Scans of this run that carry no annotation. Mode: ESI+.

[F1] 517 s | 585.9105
above 70% of base peak: 227.201
30-70%: 117.092	585.908
10-30%: 86.060	87.042	109.099	175.133	186.109	228.205	352.254

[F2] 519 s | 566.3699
above 70% of base peak: 566.373
30-70%: 282.278
10-30%: 227.200	283.282	310.315
below 10%: 117.056	137.108	264.272	300.311	564.390

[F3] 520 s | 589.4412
above 70% of base peak: 117.092
30-70%: 173.154	175.133
10-30%: 115.074	115.110	174.143	233.177	292.222	334.245	587.415

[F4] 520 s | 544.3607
above 70% of base peak: 544.362
10-30%: 117.094	227.201	541.383
below 10%: 87.047	123.122	186.124	268.159	306.693	311.296

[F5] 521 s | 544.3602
above 70% of base peak: 544.359
10-30%: 117.091	227.202	311.294
below 10%: 99.081	111.113	215.154	469.467	528.999	541.531

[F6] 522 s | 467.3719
above 70% of base peak: 467.368
10-30%: 116.997	126.023	162.900	200.200	227.207	239.202	270.278	451.346	465.529

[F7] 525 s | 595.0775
above 70% of base peak: 117.056
30-70%: 81.032	117.092	175.135
10-30%: 143.067	175.100	227.199	310.309	311.300	592.484

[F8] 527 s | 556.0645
above 70% of base peak: 553.408
30-70%: 554.414
10-30%: 87.048	117.090	186.123	233.175	282.281
below 10%: 133.085	264.267	302.206

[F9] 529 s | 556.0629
above 70% of base peak: 117.092
30-70%: 99.081	175.134	186.125	215.145
10-30%: 79.062	233.178	244.168	291.219	554.417

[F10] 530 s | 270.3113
above 70% of base peak: 270.314
below 10%: 129.128	183.207	198.918	204.885

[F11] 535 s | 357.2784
above 70% of base peak: 357.276
10-30%: 121.099
below 10%: 107.087	119.087	170.106	261.186	263.203	311.309	338.358	355.250

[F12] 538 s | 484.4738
above 70% of base peak: 484.470
30-70%: 466.465
10-30%: 284.291	302.306	467.464
below 10%: 81.072	200.207	266.284	284.265	286.289

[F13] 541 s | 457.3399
above 70% of base peak: 457.346
below 10%: 132.018	185.045	268.233	269.135	313.272	387.337	400.288	454.339	455.332

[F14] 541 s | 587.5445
above 70% of base peak: 587.552
10-30%: 236.130	255.234	284.295	548.536	549.536	567.558	584.560
below 10%: 552.034	584.439

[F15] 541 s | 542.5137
above 70% of base peak: 542.520
30-70%: 524.502	540.531
10-30%: 252.267	254.248	256.263	488.492	506.504	540.432
below 10%: 256.234

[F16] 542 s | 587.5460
above 70% of base peak: 587.548
below 10%: 81.031	272.178	284.294	453.376	556.372	566.519	568.551	585.400	585.471

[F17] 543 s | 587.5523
above 70% of base peak: 587.550
below 10%: 117.090	215.146	227.199	228.205	247.841	313.208	475.193	531.255	585.395

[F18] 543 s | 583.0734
above 70% of base peak: 580.390	580.893
10-30%: 81.030	117.090	215.144	282.281	291.216	310.309	331.722	581.392

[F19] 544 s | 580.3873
above 70% of base peak: 580.390
30-70%: 117.092
10-30%: 186.126	282.283	291.207
below 10%: 81.034	99.083	247.830	267.180	284.303

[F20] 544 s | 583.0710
above 70% of base peak: 580.396	580.890
30-70%: 564.542
10-30%: 175.132	186.127	266.281	281.293	282.280	581.262	581.389

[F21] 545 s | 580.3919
above 70% of base peak: 580.388
30-70%: 186.125
10-30%: 81.032	87.045	117.089	215.147	255.229	266.282	351.222	577.527

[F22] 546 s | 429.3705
above 70% of base peak: 429.375
30-70%: 165.090
10-30%: 166.096	427.308
below 10%: 163.116	191.108	193.090	205.121	219.138	261.189

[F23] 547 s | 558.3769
above 70% of base peak: 124.086	357.282	555.518
30-70%: 87.044	125.089	175.132	282.280	538.487	538.530	556.371

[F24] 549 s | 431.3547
above 70% of base peak: 98.985	431.353
30-70%: 167.071
10-30%: 151.076	429.288	429.373
below 10%: 116.994	168.074	179.110	413.338

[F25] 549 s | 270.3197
above 70% of base peak: 270.317
below 10%: 85.103	97.100

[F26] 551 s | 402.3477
above 70% of base peak: 402.352
30-70%: 137.061	177.090
10-30%: 136.053	138.068	150.067	359.295
below 10%: 125.136	283.268	400.315

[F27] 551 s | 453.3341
above 70% of base peak: 187.037	453.339
10-30%: 98.983	188.038	432.008
below 10%: 183.174	240.154	268.173	381.234	437.361

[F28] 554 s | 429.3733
above 70% of base peak: 165.091	429.370
30-70%: 167.072	427.300
10-30%: 85.100	151.078	189.096	191.109	205.122	207.106

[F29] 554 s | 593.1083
above 70% of base peak: 117.092
30-70%: 165.094	175.136	310.311	531.405
10-30%: 108.087	215.150	233.173	311.315	590.513

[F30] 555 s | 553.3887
above 70% of base peak: 538.523
30-70%: 252.270	270.277	520.512
10-30%: 240.268	264.268	536.513	550.631	553.394
below 10%: 87.045

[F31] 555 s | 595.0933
above 70% of base peak: 117.090
30-70%: 175.133	186.125	233.174	310.311
10-30%: 87.046	108.086	115.078	166.135	244.169

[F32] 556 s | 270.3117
above 70% of base peak: 85.104	95.093	161.057	201.125

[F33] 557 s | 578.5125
above 70% of base peak: 578.512
below 10%: 87.046	298.271	335.245	352.246	518.797	575.366	575.399	576.407	576.490

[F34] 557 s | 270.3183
above 70% of base peak: 270.315
below 10%: 85.099

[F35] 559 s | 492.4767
above 70% of base peak: 236.238	264.265
10-30%: 85.104	98.987	116.997	190.986	265.271	282.283	284.288	462.466

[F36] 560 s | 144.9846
above 70% of base peak: 121.966
30-70%: 144.981
10-30%: 131.963
below 10%: 113.087

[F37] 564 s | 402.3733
above 70% of base peak: 402.370
10-30%: 400.321
below 10%: 118.088	122.085	133.102	175.142	228.183	248.206	273.254	347.204

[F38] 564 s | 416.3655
above 70% of base peak: 151.074
10-30%: 81.072	119.086	120.089	150.066	152.079	186.133	205.123	305.248	400.218

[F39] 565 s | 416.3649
above 70% of base peak: 151.076	416.367
30-70%: 191.108
10-30%: 119.088	150.068	152.081	177.096
below 10%: 137.059	138.068	205.118

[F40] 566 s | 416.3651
above 70% of base peak: 151.075	416.365
10-30%: 150.069	152.081	191.106
below 10%: 123.079	123.118	165.093	177.092	205.118

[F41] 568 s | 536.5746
above 70% of base peak: 282.279	536.574
30-70%: 299.305
10-30%: 198.913	284.296	518.495	534.556
below 10%: 109.023	167.060	534.483

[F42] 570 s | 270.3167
above 70% of base peak: 270.318
below 10%: 236.622

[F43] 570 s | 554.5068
above 70% of base peak: 264.269
30-70%: 536.503
10-30%: 252.272	265.268	282.278	300.294	518.491	537.506	538.520
below 10%: 283.289

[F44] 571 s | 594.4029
above 70% of base peak: 594.400
30-70%: 310.311
10-30%: 81.071	162.068	311.311	312.309	368.270	413.278	591.381	591.505

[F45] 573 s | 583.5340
above 70% of base peak: 283.262
30-70%: 265.256
10-30%: 111.119	135.117	165.161	299.250	581.263
below 10%: 84.045	284.265	580.359

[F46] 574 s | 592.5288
above 70% of base peak: 592.527
below 10%: 80.949	90.978	97.065	124.010	196.975	310.307	572.487	575.585	589.418

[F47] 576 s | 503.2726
above 70% of base peak: 250.256	501.330
30-70%: 168.037	191.900	235.120	242.248	309.216	458.270	460.343	501.303

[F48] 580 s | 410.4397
above 70% of base peak: 410.436
10-30%: 154.169
below 10%: 82.072	137.135	191.109	291.155	365.261	383.326	394.403	408.332

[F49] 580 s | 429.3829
above 70% of base peak: 165.091	427.304
30-70%: 205.128
10-30%: 121.066	163.109	164.983	175.116	203.107	275.203	427.197

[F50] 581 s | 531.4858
above 70% of base peak: 531.482
10-30%: 97.104	256.266	284.289	345.208	529.373
below 10%: 264.272	350.321	363.111	528.302

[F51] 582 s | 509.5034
above 70% of base peak: 254.251	282.279	509.510
30-70%: 255.246
10-30%: 226.222	253.264	271.276	283.284	299.304	310.317

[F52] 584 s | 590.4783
above 70% of base peak: 590.476
10-30%: 587.422	587.547	588.552
below 10%: 109.105	256.264	310.305	348.249	352.245	588.411

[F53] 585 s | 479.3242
above 70% of base peak: 479.325
30-70%: 98.984
10-30%: 267.172	471.302
below 10%: 111.123	183.883	215.106	268.183	362.955	424.312

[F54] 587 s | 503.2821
above 70% of base peak: 503.284
10-30%: 457.276	501.348
below 10%: 89.051	168.079	176.038	221.133	241.109	458.135	501.305

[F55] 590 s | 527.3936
above 70% of base peak: 508.515
30-70%: 284.296	509.511
10-30%: 240.269	242.234	252.263	256.267	270.279	525.280	525.427

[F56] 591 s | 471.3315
above 70% of base peak: 471.328
10-30%: 469.412
below 10%: 259.201	263.170	391.322	401.125	467.534	468.400	468.539	469.357

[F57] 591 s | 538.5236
above 70% of base peak: 264.270
30-70%: 265.273	282.281	520.511	536.575
10-30%: 283.283	521.512	522.509
below 10%: 536.512	538.527

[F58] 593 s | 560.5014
above 70% of base peak: 560.500
below 10%: 123.120	124.082	437.017	469.314	499.372	513.755	515.324	551.624	557.363

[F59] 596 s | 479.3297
above 70% of base peak: 479.329
30-70%: 98.986
10-30%: 435.374
below 10%: 83.085	138.063	139.016	270.316	312.090	421.046	476.309

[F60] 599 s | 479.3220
above 70% of base peak: 479.327
10-30%: 98.984
below 10%: 82.072	124.943	142.944	267.176	361.154	388.949	463.180	477.256

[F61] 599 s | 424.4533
above 70% of base peak: 424.449
below 10%: 90.977	154.086	172.175	177.112	251.141	258.035	363.193	379.222	422.756

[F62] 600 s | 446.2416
above 70% of base peak: 399.239	446.241
30-70%: 443.334	444.355
10-30%: 138.058	156.982	245.099	296.976	357.189	428.986

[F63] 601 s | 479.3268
above 70% of base peak: 479.325
10-30%: 98.986
below 10%: 116.995	207.074	267.181	311.137	337.121	354.959	465.325	467.098

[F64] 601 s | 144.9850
above 70% of base peak: 121.966
10-30%: 131.962	144.982
below 10%: 122.969

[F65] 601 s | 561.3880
above 70% of base peak: 559.375
30-70%: 559.513
10-30%: 195.038	264.268	282.275	310.314	479.331	515.317	546.510	561.386

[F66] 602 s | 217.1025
above 70% of base peak: 217.106
10-30%: 80.948	90.978
below 10%: 176.091	198.182	205.996

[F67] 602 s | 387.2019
above 70% of base peak: 387.200
30-70%: 385.258
10-30%: 84.081
below 10%: 116.993	190.901	215.073	283.146	295.185	341.186	342.198

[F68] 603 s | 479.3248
above 70% of base peak: 479.325
30-70%: 98.985
10-30%: 311.140
below 10%: 132.992	154.087	163.116	267.173	435.354	471.570	476.490

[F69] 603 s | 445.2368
above 70% of base peak: 445.241
10-30%: 399.239	443.263	443.305
below 10%: 314.292	341.187	357.222	378.189	382.228	400.234

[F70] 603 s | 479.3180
above 70% of base peak: 479.322
10-30%: 124.936	311.135
below 10%: 150.098	167.076	332.185	432.355	440.001	477.312	477.656

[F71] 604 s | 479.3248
above 70% of base peak: 479.326
10-30%: 98.985
below 10%: 124.936	133.976	147.091	177.094	243.122	250.094	267.172	292.977

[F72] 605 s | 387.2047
above 70% of base peak: 387.204
10-30%: 283.159	341.197	385.261
below 10%: 148.083	160.013	321.254	342.772	377.444	384.945

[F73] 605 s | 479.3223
above 70% of base peak: 479.325
30-70%: 98.985
below 10%: 95.088	124.933	231.063	232.222	252.067	317.124	333.157	414.998

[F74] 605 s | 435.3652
above 70% of base peak: 98.985
10-30%: 116.995
below 10%: 113.135	183.123	267.161	273.187	347.161	357.239	395.007

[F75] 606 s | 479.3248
above 70% of base peak: 479.323
10-30%: 98.985
below 10%: 124.937	233.083	242.286	267.172	285.192	311.139	410.980	437.341

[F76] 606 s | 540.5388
above 70% of base peak: 540.532
30-70%: 522.532
10-30%: 256.261	266.288	282.280	284.298	479.337	480.335	523.532	538.510

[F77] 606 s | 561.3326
above 70% of base peak: 559.378
30-70%: 559.520
10-30%: 559.314
below 10%: 109.103	124.088	310.311	457.396	473.264	515.315	559.432

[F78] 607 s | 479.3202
above 70% of base peak: 479.325
10-30%: 98.985	177.120	267.958	311.138
below 10%: 89.060	124.935	356.212	359.224	436.378

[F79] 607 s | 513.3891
above 70% of base peak: 513.391
30-70%: 511.401
10-30%: 147.037	201.116	213.007	228.237	262.131	372.212	469.313	510.394

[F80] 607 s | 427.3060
above 70% of base peak: 427.305
below 10%: 119.087	132.986	139.073	165.091	219.126	272.142	385.258	424.477	425.275

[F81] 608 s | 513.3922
above 70% of base peak: 513.388
10-30%: 147.042
below 10%: 87.049	132.105	133.083	221.141	227.230	472.945	510.232	511.403

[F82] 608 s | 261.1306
above 70% of base peak: 261.133
below 10%: 107.968	210.884	220.870	223.192

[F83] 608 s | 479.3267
above 70% of base peak: 479.325
10-30%: 98.987	343.219
below 10%: 142.948	243.108	267.165	311.143	342.209	352.965	433.374

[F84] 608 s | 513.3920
above 70% of base peak: 513.388
10-30%: 283.267	370.228	431.777	466.383	511.367
below 10%: 184.893	283.167	342.210	470.921

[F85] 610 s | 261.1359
above 70% of base peak: 86.097	167.123
30-70%: 222.866	226.901

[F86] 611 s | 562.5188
above 70% of base peak: 562.512
30-70%: 515.321	559.379	559.516	560.385
10-30%: 207.219	310.309	479.322	513.366	559.233

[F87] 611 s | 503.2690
above 70% of base peak: 399.230	458.275	501.358
30-70%: 140.971	154.989	299.978	357.193	457.281	499.205	500.462

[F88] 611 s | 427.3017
above 70% of base peak: 427.302
10-30%: 425.291
below 10%: 90.976	148.985	173.079	179.040	203.031	336.259	358.963	411.367

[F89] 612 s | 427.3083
above 70% of base peak: 427.304
below 10%: 165.091	176.082	303.234	316.152	381.330	425.484

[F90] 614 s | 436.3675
above 70% of base peak: 98.985
10-30%: 116.995
below 10%: 100.988	111.129	150.031	169.191	349.006	367.177	378.151	389.389

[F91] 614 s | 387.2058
above 70% of base peak: 385.262
30-70%: 158.965	319.075	341.199	385.179	385.356
10-30%: 184.029	343.205	383.459	385.214

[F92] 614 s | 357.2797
above 70% of base peak: 357.276
below 10%: 135.115	175.153	177.158	229.202	261.184	293.279	339.261	342.031	355.248

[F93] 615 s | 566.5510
above 70% of base peak: 566.548
30-70%: 284.297	548.532
10-30%: 97.100	266.283	282.283	285.301	310.306	549.545	563.343

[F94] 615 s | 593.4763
above 70% of base peak: 593.470
10-30%: 590.422
below 10%: 115.075	145.123	263.094	270.309	282.281	353.254	364.134	520.265

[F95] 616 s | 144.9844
above 70% of base peak: 121.967
10-30%: 131.964	144.981
below 10%: 103.954	121.874

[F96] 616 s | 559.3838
above 70% of base peak: 559.382
10-30%: 412.278	557.385
below 10%: 99.080	143.042	513.345	515.317	516.327	552.118	556.364

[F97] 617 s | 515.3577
above 70% of base peak: 515.353
below 10%: 126.131	176.959	190.973	283.262	402.222	407.259	436.823	512.411	513.241

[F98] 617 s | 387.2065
above 70% of base peak: 387.202
10-30%: 283.150	385.263
below 10%: 153.052	320.960	321.243	341.168	351.200	353.139	385.215

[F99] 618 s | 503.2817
above 70% of base peak: 503.281
10-30%: 457.270
below 10%: 279.083	337.134	368.186	402.238	410.735	486.380	501.268	501.338

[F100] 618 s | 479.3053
above 70% of base peak: 267.167	311.135
30-70%: 98.989	124.941	213.019	240.207	267.146	283.178	301.143	435.341

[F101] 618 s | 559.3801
above 70% of base peak: 559.386
10-30%: 87.046	117.090	128.146	130.069	138.100	273.995	322.222	363.256	556.379

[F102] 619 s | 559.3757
above 70% of base peak: 559.378
10-30%: 87.048	515.319
below 10%: 123.087	145.088	283.254	338.237	380.964	553.825	557.433

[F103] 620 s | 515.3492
above 70% of base peak: 186.077	468.368	469.322
30-70%: 256.128	402.365	431.204	469.290	478.411	513.344	513.503

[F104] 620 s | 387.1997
above 70% of base peak: 387.200
10-30%: 341.195	385.255
below 10%: 80.950	216.974	342.202

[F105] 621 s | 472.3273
above 70% of base peak: 472.333
30-70%: 117.063	171.139	275.073	337.164	403.074	425.327	427.349	470.410

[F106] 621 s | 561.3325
above 70% of base peak: 559.378	561.326
10-30%: 515.314	559.509
below 10%: 87.044	226.120	272.173	291.115	310.320	391.298

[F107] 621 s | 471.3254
above 70% of base peak: 471.332
below 10%: 115.962	181.116	328.036	336.279	393.393	398.305	452.414	468.377	469.318

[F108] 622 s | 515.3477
above 70% of base peak: 105.993	469.314	513.215	513.392
30-70%: 256.265	315.192	448.301	470.324	489.198	512.381

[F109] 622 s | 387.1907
above 70% of base peak: 387.195
10-30%: 342.197	372.201	385.257	385.297
below 10%: 189.166	219.011	278.771	321.169	341.189

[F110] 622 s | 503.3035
above 70% of base peak: 399.229	457.290	501.315	501.379
30-70%: 245.136	277.275	340.108	435.132	458.282	500.447

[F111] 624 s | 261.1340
above 70% of base peak: 261.131
below 10%: 104.992	162.981	238.878	259.120	259.276

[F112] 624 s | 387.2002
above 70% of base peak: 387.200
10-30%: 385.259
below 10%: 156.084	295.185	302.941	341.162	341.199	347.140

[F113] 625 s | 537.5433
above 70% of base peak: 282.280
30-70%: 537.550
10-30%: 199.114	281.296	283.258	283.287	299.311	355.268	490.834	535.323

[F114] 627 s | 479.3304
above 70% of base peak: 479.326
below 10%: 124.941	159.119	233.219	253.038	261.143	333.163	391.389	476.286	477.421

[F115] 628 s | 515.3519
above 70% of base peak: 515.357
below 10%: 219.175	444.092	467.367	469.264	470.193	512.500	513.343	513.391	513.515

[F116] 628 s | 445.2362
above 70% of base peak: 443.297
30-70%: 399.233
10-30%: 127.151	132.988	232.139	241.098	295.191	400.262	420.972	443.167

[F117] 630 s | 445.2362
above 70% of base peak: 445.241
10-30%: 362.405	399.236	443.253	443.296	443.329
below 10%: 89.062	295.192	337.294	401.248

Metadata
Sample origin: Homo sapiens
MS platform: maXis impact HD
Study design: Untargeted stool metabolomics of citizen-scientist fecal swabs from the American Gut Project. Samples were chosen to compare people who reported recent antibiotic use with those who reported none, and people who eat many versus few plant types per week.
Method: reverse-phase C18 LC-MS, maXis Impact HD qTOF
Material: stool (fecal swab)
Extract: 90% ethanol-water
Dataset: American Gut Phase 1 - Metabolomics
